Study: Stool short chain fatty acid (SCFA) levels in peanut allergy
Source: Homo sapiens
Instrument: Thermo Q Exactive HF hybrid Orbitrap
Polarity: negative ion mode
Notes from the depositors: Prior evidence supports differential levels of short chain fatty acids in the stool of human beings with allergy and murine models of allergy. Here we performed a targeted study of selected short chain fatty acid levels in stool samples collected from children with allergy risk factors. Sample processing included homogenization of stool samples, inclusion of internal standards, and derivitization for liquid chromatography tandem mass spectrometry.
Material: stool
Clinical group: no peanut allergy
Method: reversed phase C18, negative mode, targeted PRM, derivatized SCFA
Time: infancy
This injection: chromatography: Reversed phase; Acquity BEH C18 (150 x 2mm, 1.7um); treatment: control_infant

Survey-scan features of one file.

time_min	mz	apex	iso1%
10.27	203.0134	9.4e3	-
10.28	434.9915	1.0e4	-
10.28	269.0022	9.4e3	-
10.28	152.9961	9.2e3	-
10.28	360.9935	8.7e3	-
10.28	312.9906	7.8e3	-
10.28	235.9906	1.9e4	-
10.28	262.8515	9.0e3	-
10.28	304.9154	8.8e3	-
10.28	242.1762	7.9e3	-
10.28	265.0308	7.3e3	-
10.28	393.0563	7.2e3	-
10.28	302.9916	6.5e3	-
10.29	196.9466	8.3e3	-
10.29	264.9348	8.1e3	-
10.29	187.0383	7.2e3	-
10.29	404.9810	1.0e4	-
10.29	361.0137	8.5e3	-
10.29	241.8921	7.7e3	-
10.29	232.9853	6.9e3	-
10.29	242.8747	6.6e3	-
10.29	248.9796	8.5e3	-
10.29	274.0205	7.1e3	-
10.30	392.9998	9.0e3	-
10.30	330.8997	8.8e3	-
10.30	204.9890	7.9e3	-
10.30	313.1650	7.5e3	-
10.30	187.8884	6.9e3	-
10.30	259.0205	6.5e3	-
10.31	409.0309	9.0e3	-
10.31	396.9948	8.1e3	-
10.31	289.0081	7.0e3	-
10.31	317.8308	6.3e3	-
10.31	394.9764	1.0e4	-
10.31	248.9997	9.0e3	-
10.31	166.0139	8.7e3	-
10.31	329.0230	7.7e3	-
10.31	234.1582	7.1e3	-
10.32	245.0049	8.9e3	-
10.32	406.0208	8.7e3	-
10.32	324.9893	8.5e3	-
10.32	187.0184	8.2e3	-
10.32	367.0241	7.6e3	-
10.32	196.9840	7.5e3	-
10.32	379.1566	7.1e3	-
10.32	230.9089	8.9e3	-
10.32	374.0145	8.6e3	-
10.32	424.0114	8.3e3	-
10.32	188.8872	6.8e3	-
10.33	313.0325	9.7e3	-
10.33	361.0498	7.7e3	-
10.33	155.8734	7.3e3	-
10.33	169.0076	6.4e3	-
10.33	160.8413	6.4e3	-
10.33	187.0383	8.3e3	-
10.33	159.8931	8.2e3	-
10.33	315.0641	7.2e3	-
10.34	286.9764	1.8e4	-
10.34	368.8902	8.3e3	-
10.34	185.0027	7.4e3	-
10.34	234.9120	7.1e3	-
10.34	257.0255	6.8e3	-
10.34	287.9058	6.5e3	-
10.34	172.8296	8.6e3	-
10.34	286.9925	7.8e3	-
10.34	242.1763	6.8e3	-
10.35	212.9977	1.2e4	-
10.35	366.9839	8.6e3	-
10.35	193.9264	7.7e3	-
10.36	173.1177	2.0e4	-
10.36	273.9187	8.7e3	-
10.36	329.0048	8.4e3	-
10.36	153.8678	7.3e3	-
10.36	269.0022	7.0e3	-
10.36	204.9891	7.7e3	-
10.36	374.0146	6.9e3	-
10.36	234.9837	1.2e4	-
10.36	467.0341	8.3e3	-
10.36	196.9466	7.5e3	-
10.36	331.0386	7.5e3	-
10.36	199.0015	6.4e3	-
10.37	344.9957	1.6e4	-
10.37	230.9884	8.1e3	-
10.37	265.8903	6.6e3	-
10.37	302.9920	6.3e3	-
10.37	224.9957	9.4e3	-
10.37	187.9414	6.6e3	-
10.38	305.0075	2.3e4	-
10.38	306.9868	1.1e4	-
10.38	228.9029	9.3e3	-
10.38	329.0435	8.1e3	-
10.38	375.0292	7.7e3	-
10.38	459.0280	6.8e3	-
10.38	293.0034	1.1e4	-
10.38	262.8515	7.9e3	-
10.38	425.0062	7.4e3	-
10.38	241.8922	7.1e3	-
10.38	499.0044	6.8e3	-
10.39	199.1337	1.4e4	-
10.39	260.9806	7.7e3	-
10.39	381.0362	6.6e3	-
10.39	471.2429	1.1e4	-
10.39	234.1582	8.3e3	-
10.39	278.9910	7.8e3	-
10.39	442.8946	7.6e3	-
10.39	301.0279	7.2e3	-
10.40	217.1444	2.3e4	-
10.40	322.9776	1.1e4	-
10.40	282.9541	7.8e3	-
10.40	188.8872	7.5e3	-
10.40	449.0436	6.8e3	-
10.41	385.0148	8.9e3	-
10.41	356.8311	7.8e3	-
10.41	219.0450	7.1e3	-
10.41	172.8297	6.5e3	-
10.42	261.0163	9.5e3	-
10.42	227.0111	7.6e3	-
10.42	327.0281	7.3e3	-
10.42	413.0422	6.7e3	-
10.42	207.0048	1.1e4	-
10.42	424.0115	1.1e4	-
10.42	203.0135	8.9e3	-
10.42	169.0076	7.0e3	-
10.43	274.0205	6.0e3	-
10.43	265.9511	1.0e4	-
10.43	356.9797	1.0e4	-
10.43	374.0144	8.8e3	-
10.44	196.9466	8.2e3	-
10.44	467.0342	7.3e3	-
10.44	334.1211	1.7e4	-
10.45	264.9348	8.5e3	-
10.45	159.8931	7.8e3	-
10.45	313.0324	7.8e3	-
10.45	377.0448	9.9e3	-
10.45	345.0386	8.6e3	-
10.45	186.9984	7.9e3	-
10.45	346.9979	7.8e3	-
10.45	229.9011	6.6e3	-
10.46	459.0481	8.2e3	-
10.46	312.9731	8.0e3	-
10.46	254.9900	7.8e3	-
10.46	239.0146	8.9e3	-
10.46	237.9249	8.9e3	-
10.46	327.9744	8.5e3	-
10.46	174.9145	7.9e3	-
10.46	187.0184	8.1e3	-
10.46	356.8312	7.9e3	-
10.46	285.0371	7.6e3	-
10.46	160.8920	7.0e3	-
10.47	304.9154	7.4e3	-
10.47	262.9925	6.4e3	-
10.47	443.0531	7.3e3	-
10.47	485.0259	6.8e3	-
10.48	342.9838	1.0e4	-
10.48	317.2337	9.2e3	-
10.48	309.0180	9.0e3	-
10.48	298.0016	8.4e3	-
10.48	385.0145	1.0e4	-
10.48	493.2253	7.9e3	-
10.49	289.0081	6.6e3	-
10.49	212.9976	9.1e3	-
10.49	352.9887	9.1e3	-
10.49	302.8994	6.9e3	-
10.50	497.0251	9.0e3	-
10.50	227.0111	6.2e3	-
10.50	406.0208	8.1e3	-
10.51	264.9348	9.1e3	-
10.51	458.9900	7.3e3	-
10.51	407.0355	7.3e3	-
10.51	166.0139	7.0e3	-
10.51	313.1651	6.9e3	-
10.51	269.0022	6.9e3	-
10.52	304.9158	8.9e3	-
10.52	499.0044	7.8e3	-
10.52	214.9936	7.8e3	-
10.52	187.0383	6.7e3	-
10.52	289.1062	1.2e4	-
10.52	232.9352	7.8e3	-
10.52	185.0274	7.7e3	-
10.52	281.0421	7.7e3	-
10.53	211.0186	9.7e3	-
10.53	463.0399	7.5e3	-
10.53	159.9811	8.9e3	-
10.53	160.8920	8.2e3	-
10.53	196.9467	7.1e3	-
10.53	221.1183	9.5e3	-
10.54	377.0246	1.2e4	-
10.54	368.8901	8.1e3	-
10.54	216.9371	7.2e3	-
10.54	447.0090	9.6e3	-
10.54	296.8907	9.3e3	-
10.54	228.9029	9.0e3	-
10.54	375.0293	7.4e3	-
10.55	241.8923	8.3e3	-
10.55	196.9840	6.2e3	-
10.55	327.0083	1.2e4	-
10.55	443.0529	8.5e3	-
10.56	409.0510	7.9e3	-
10.56	392.9999	8.5e3	-
10.56	279.0266	8.4e3	-
10.56	234.1582	6.4e3	-
10.57	245.0049	9.1e3	-
10.57	425.0062	8.7e3	-
10.57	220.9843	1.9e4	-
10.57	168.8356	1.2e4	-
10.57	291.0275	9.9e3	-
10.57	257.0256	7.4e3	-
10.57	475.0230	9.8e3	-
10.57	234.9343	7.7e3	-
10.58	344.0071	9.5e3	-
10.58	254.9900	9.4e3	-
10.58	366.9839	8.3e3	-
10.58	306.9822	8.2e3	-
10.58	330.8997	7.8e3	-
10.58	166.9262	7.5e3	-
10.58	449.0437	7.5e3	-
10.58	261.8928	6.9e3	-
10.58	362.9703	1.2e4	-
10.58	265.9511	1.0e4	-
10.58	442.8947	8.1e3	-
10.58	413.0419	8.0e3	-
10.58	188.8873	6.6e3	-
10.59	305.1188	1.8e4	-
10.59	270.0889	9.4e3	-
10.59	193.9264	8.6e3	-
10.59	190.9484	8.4e3	-
10.59	313.0324	6.8e3	-
10.60	216.9928	9.1e3	-
10.60	203.0135	8.9e3	-
10.60	187.0183	8.1e3	-
10.60	290.1978	2.1e4	-
10.60	343.8676	9.4e3	-
10.60	322.9775	8.4e3	-
10.60	185.0273	7.5e3	-
10.60	352.1277	7.4e3	-
10.60	361.0498	6.8e3	-
10.61	258.9813	1.3e4	-
10.61	152.9962	9.6e3	-
10.61	314.8744	7.3e3	-
10.61	375.0294	7.3e3	-
10.61	249.9640	6.5e3	-
10.61	248.9795	9.8e3	-
10.61	242.9895	8.4e3	-
10.61	251.0150	8.3e3	-
10.61	264.9348	7.8e3	-
10.62	195.0046	1.2e4	-
10.62	385.0142	1.1e4	-
10.62	323.0336	8.2e3	-
10.62	235.0035	6.6e3	-
10.63	174.9976	1.1e4	-
10.63	459.0480	8.4e3	-
10.63	392.0052	7.7e3	-
10.63	199.0008	6.0e3	-
10.63	367.0602	1.0e4	-
10.63	258.9162	9.9e3	-
10.63	457.0324	7.6e3	-
10.64	284.1045	9.9e3	-
10.64	212.9965	7.7e3	-
10.64	254.9899	9.0e3	-
10.64	360.9936	9.0e3	-
10.64	301.0279	8.8e3	-
10.64	236.9956	7.5e3	-
10.64	159.8931	7.7e3	-
10.65	153.8678	8.3e3	-
10.65	396.9950	7.2e3	-
10.66	329.0231	9.9e3	-
10.66	261.1891	2.2e4	-
10.66	281.0060	1.3e4	-
10.66	319.0226	9.0e3	-
10.66	267.9091	6.9e3	-
10.67	429.0010	1.1e4	-
10.67	196.9466	7.3e3	-
10.67	499.0043	9.4e3	-
10.67	304.9145	9.3e3	-
10.67	365.1821	8.1e3	-
10.67	190.9485	7.0e3	-
10.67	319.0805	1.1e4	-
10.67	237.9249	8.1e3	-
10.67	273.9187	7.9e3	-
10.67	327.9744	7.6e3	-
10.67	227.0111	7.2e3	-
10.68	403.2343	1.1e4	-
10.68	457.0325	9.1e3	-
10.68	262.8515	9.6e3	-
10.69	463.0394	9.2e3	-
10.69	375.0292	7.9e3	-
10.69	279.0265	7.7e3	-
10.69	193.9263	7.5e3	-
10.69	247.0200	7.4e3	-
10.69	334.9937	6.9e3	-
10.69	356.9797	9.8e3	-
10.69	368.8902	7.7e3	-
10.70	477.0184	9.6e3	-
10.70	229.8744	8.6e3	-
10.70	323.0336	8.5e3	-
10.70	425.0062	8.2e3	-
10.70	352.9887	7.9e3	-
10.70	335.0540	8.6e3	-
10.71	397.1006	1.5e4	-
10.71	239.0146	9.0e3	-
10.71	331.0591	8.2e3	-
10.71	324.9891	7.0e3	-
10.71	229.1446	2.0e4	-
10.71	255.1514	1.2e4	-
10.71	379.0043	8.4e3	-
10.71	330.8997	8.0e3	-
10.71	395.1904	8.0e3	-
10.71	379.0197	1.0e4	-
10.71	442.8946	9.3e3	-
10.71	361.0499	8.5e3	-
10.71	172.8296	8.5e3	-
10.71	287.1222	8.2e3	-
10.72	493.0137	7.6e3	-
10.72	251.0150	7.7e3	-
10.73	214.9935	2.5e4	-
10.73	459.0119	6.8e3	-
10.73	381.0354	1.1e4	-
10.73	232.9352	6.9e3	-
10.74	342.9839	1.2e4	-
10.74	293.0032	9.8e3	-
10.74	199.8993	8.9e3	-
10.74	230.9890	6.5e3	-
10.74	485.0051	9.5e3	-
10.74	409.0509	1.0e4	-
10.74	245.0048	9.5e3	-
10.74	329.0435	9.3e3	-
10.74	372.9747	8.7e3	-
10.75	315.1816	1.6e4	-
10.75	304.9155	8.3e3	-
10.76	185.0273	1.0e4	-
10.76	366.9839	9.1e3	-
10.76	279.0265	8.8e3	-
10.76	193.9318	1.1e4	-
10.76	338.9885	1.0e4	-
10.76	449.0436	8.9e3	-
10.76	241.8921	7.8e3	-
10.77	248.9968	9.0e3	-
10.77	229.8743	8.3e3	-
10.77	365.0610	8.2e3	-
10.77	260.0047	9.1e3	-
10.77	162.9981	8.6e3	-
10.77	407.0354	8.2e3	-
10.77	301.0279	8.0e3	-
10.77	232.9352	7.3e3	-
10.77	352.9889	7.0e3	-
10.77	187.9413	6.5e3	-
10.78	327.1806	9.0e3	-
10.78	361.0498	8.5e3	-
10.78	264.9348	8.0e3	-
10.78	310.8626	7.0e3	-
10.78	212.9966	8.6e3	-
10.79	308.9166	8.9e3	-
10.79	229.9010	8.5e3	-
10.79	295.0218	8.0e3	-
10.79	187.0183	7.2e3	-
10.79	344.0072	8.8e3	-
10.80	377.0023	1.0e4	-
10.80	446.9067	7.4e3	-
10.81	480.1895	1.0e4	-
10.81	324.9892	9.8e3	-
10.81	273.9187	8.9e3	-
10.81	199.8992	8.5e3	-
10.81	230.9889	7.6e3	-
10.81	261.0160	6.8e3	-
10.81	379.0044	1.1e4	-
10.81	282.9815	9.1e3	-
10.81	329.0435	8.9e3	-
10.81	381.0359	8.4e3	-
10.81	203.0134	8.2e3	-
10.81	483.3335	1.7e4	-
10.81	241.9938	9.7e3	-
10.81	400.9856	8.3e3	-
10.81	327.0281	8.0e3	-
10.81	359.0341	8.0e3	-
10.82	279.9549	8.1e3	-
10.82	251.0315	8.0e3	-
10.82	254.8924	1.2e4	-
10.82	256.8899	1.2e4	-
10.82	334.9938	1.1e4	-
10.82	224.9988	1.0e4	-
10.82	333.1359	9.3e3	-
10.82	207.0048	7.9e3	-
10.83	403.2343	1.1e4	-
10.83	372.9748	8.7e3	-
10.83	172.8296	8.3e3	-
10.83	247.0200	8.1e3	-
10.83	254.9899	8.4e3	-
10.83	461.0256	8.2e3	-
10.83	237.9249	7.9e3	-
10.83	359.0130	7.0e3	-
10.83	251.0149	6.8e3	-
10.84	469.0136	7.7e3	-
10.84	456.9943	7.3e3	-
10.84	292.0111	1.0e4	-
10.84	185.1178	1.0e4	-
10.84	459.0280	9.8e3	-
10.84	236.9991	9.1e3	-
10.84	152.9961	8.8e3	-
10.84	368.8902	8.6e3	-
10.84	377.0448	8.6e3	-
